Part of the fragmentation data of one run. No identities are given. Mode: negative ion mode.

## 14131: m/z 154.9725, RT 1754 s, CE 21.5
Ion m/z;norm. int.
58.990;131
60.986;267
68.994;203
111.080;21
112.984;999
154.973;21

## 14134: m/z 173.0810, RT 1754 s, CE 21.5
Ion m/z;norm. int.
59.012;95
61.987;64
76.958;78
111.080;593
112.984;214
119.144;53
119.966;64
120.937;72
129.878;185
173.081;999

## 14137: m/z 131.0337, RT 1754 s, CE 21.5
Ion m/z;norm. int.
70.880;999
85.065;233
87.044;743
99.924;348
113.925;664
131.034;269

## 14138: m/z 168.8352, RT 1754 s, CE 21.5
Ion m/z;norm. int.
50.973;48
71.049;75
125.060;58
125.096;925
168.835;999

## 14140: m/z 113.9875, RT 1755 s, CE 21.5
Ion m/z;norm. int.
57.033;25
59.049;36
68.994;999
69.998;905
86.896;21
97.930;31
113.987;184

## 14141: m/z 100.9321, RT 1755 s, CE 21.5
Ion m/z;norm. int.
99.924;333
100.924;496
100.932;999
100.945;683
101.023;22

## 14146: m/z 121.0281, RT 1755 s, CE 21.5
Ion m/z;norm. int.
70.877;53
70.881;142
121.028;999

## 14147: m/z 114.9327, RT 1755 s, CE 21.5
Ion m/z;norm. int.
68.994;722
70.879;284
71.049;65
81.115;46
97.930;110
99.924;340
114.933;999

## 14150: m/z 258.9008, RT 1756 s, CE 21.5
Ion m/z;norm. int.
99.924;59
100.970;41
108.105;39
155.953;35
164.888;586
200.858;999
226.807;66

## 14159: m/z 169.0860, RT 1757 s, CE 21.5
Ion m/z;norm. int.
67.013;52
71.049;94
125.096;999
134.864;118
169.086;409

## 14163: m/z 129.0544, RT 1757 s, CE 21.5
Ion m/z;norm. int.
71.039;999
73.010;174
85.028;384
129.054;379

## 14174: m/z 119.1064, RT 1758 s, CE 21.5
Ion m/z;norm. int.
53.027;263
61.987;537
91.123;233
100.924;999
101.923;366

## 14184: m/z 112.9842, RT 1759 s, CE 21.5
Ion m/z;norm. int.
68.994;999
112.984;101

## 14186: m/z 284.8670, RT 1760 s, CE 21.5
Ion m/z;norm. int.
112.984;142
158.889;94
252.877;999
284.866;35

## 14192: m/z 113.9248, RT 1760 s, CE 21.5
Ion m/z;norm. int.
57.033;33
59.049;38
68.994;999
69.998;910
97.930;29
113.925;280

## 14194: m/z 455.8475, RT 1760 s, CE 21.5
Ion m/z;norm. int.
51.898;39
60.914;39
219.967;50
225.885;106
281.240;49
319.839;79
319.873;999
319.907;33

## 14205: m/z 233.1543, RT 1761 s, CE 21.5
Ion m/z;norm. int.
83.049;17
112.984;99
137.002;15
138.999;262
157.884;18
188.942;49
193.949;19
200.939;47
201.941;59
233.154;999

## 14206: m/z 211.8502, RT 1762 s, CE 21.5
Ion m/z;norm. int.
71.008;59
118.923;99
179.858;999
180.858;407
211.849;181

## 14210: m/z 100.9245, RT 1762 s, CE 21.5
Ion m/z;norm. int.
70.071;45
100.924;999

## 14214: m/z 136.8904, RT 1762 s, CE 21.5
Ion m/z;norm. int.
93.033;96
93.044;55
96.895;17
136.890;999

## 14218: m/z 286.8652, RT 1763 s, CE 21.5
Ion m/z;norm. int.
52.997;21
83.993;22
112.984;57
160.887;93
206.070;22
217.247;20
254.875;999
255.875;21

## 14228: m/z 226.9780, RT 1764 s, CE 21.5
Ion m/z;norm. int.
68.994;70
112.984;999

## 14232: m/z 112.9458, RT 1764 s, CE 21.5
Ion m/z;norm. int.
68.994;999

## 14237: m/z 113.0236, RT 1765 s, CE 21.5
Ion m/z;norm. int.
59.049;20
68.994;999

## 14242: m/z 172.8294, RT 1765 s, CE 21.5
Ion m/z;norm. int.
59.012;70
76.957;62
111.080;444
112.984;167
121.951;41
128.880;50
172.830;999

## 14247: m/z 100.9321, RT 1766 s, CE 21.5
Ion m/z;norm. int.
70.897;57
70.901;85
100.932;999

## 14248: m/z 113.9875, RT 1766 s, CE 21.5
Ion m/z;norm. int.
57.033;34
68.994;999
69.998;847
97.930;30
110.024;22
113.987;178

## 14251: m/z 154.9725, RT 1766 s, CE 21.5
Ion m/z;norm. int.
58.990;119
60.986;265
68.994;165
111.080;29
112.984;999
154.972;36

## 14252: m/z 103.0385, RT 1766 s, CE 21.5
Ion m/z;norm. int.
57.033;999
59.049;341
61.987;85
92.908;74
103.038;132

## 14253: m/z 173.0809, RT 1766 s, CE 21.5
Ion m/z;norm. int.
51.913;50
59.012;102
70.960;314
76.958;73
111.080;603
112.984;119
129.878;161
173.081;999

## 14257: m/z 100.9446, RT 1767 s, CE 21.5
Ion m/z;norm. int.
63.038;30
100.945;999

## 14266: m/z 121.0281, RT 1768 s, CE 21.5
Ion m/z;norm. int.
70.881;197
71.907;31
87.889;36
121.028;999

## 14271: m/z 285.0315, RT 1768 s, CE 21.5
Ion m/z;norm. int.
70.879;50
112.984;134
158.889;99
252.877;999

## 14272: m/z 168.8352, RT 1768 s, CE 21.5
Ion m/z;norm. int.
71.049;114
123.080;52
125.059;68
125.096;999
131.037;51
134.864;92
168.835;876

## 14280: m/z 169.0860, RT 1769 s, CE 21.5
Ion m/z;norm. int.
71.049;113
82.991;39
123.080;49
125.059;71
125.096;999
126.099;45
134.864;137
169.086;460

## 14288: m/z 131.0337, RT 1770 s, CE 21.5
Ion m/z;norm. int.
85.064;292
87.043;999
99.924;283
113.925;665
131.034;574

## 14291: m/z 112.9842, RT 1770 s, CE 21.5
Ion m/z;norm. int.
68.994;999
112.984;98

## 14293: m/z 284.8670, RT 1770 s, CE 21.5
Ion m/z;norm. int.
112.984;115
158.889;110
252.877;999
284.867;47

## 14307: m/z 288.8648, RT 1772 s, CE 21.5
Ion m/z;norm. int.
162.887;100
256.875;999
288.865;35

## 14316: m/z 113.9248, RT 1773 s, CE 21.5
Ion m/z;norm. int.
57.033;35
59.049;47
68.994;999
69.998;879
97.930;42
113.925;262

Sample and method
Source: Solanum lycopersicum
Mass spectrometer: Thermo Q Exactive Plus Orbitrap
Extract: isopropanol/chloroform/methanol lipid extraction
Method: C30 reversed phase, negative mode
Treatment: control (no waterlogging)
Strain: Moneymaker
Material: roots
Sample: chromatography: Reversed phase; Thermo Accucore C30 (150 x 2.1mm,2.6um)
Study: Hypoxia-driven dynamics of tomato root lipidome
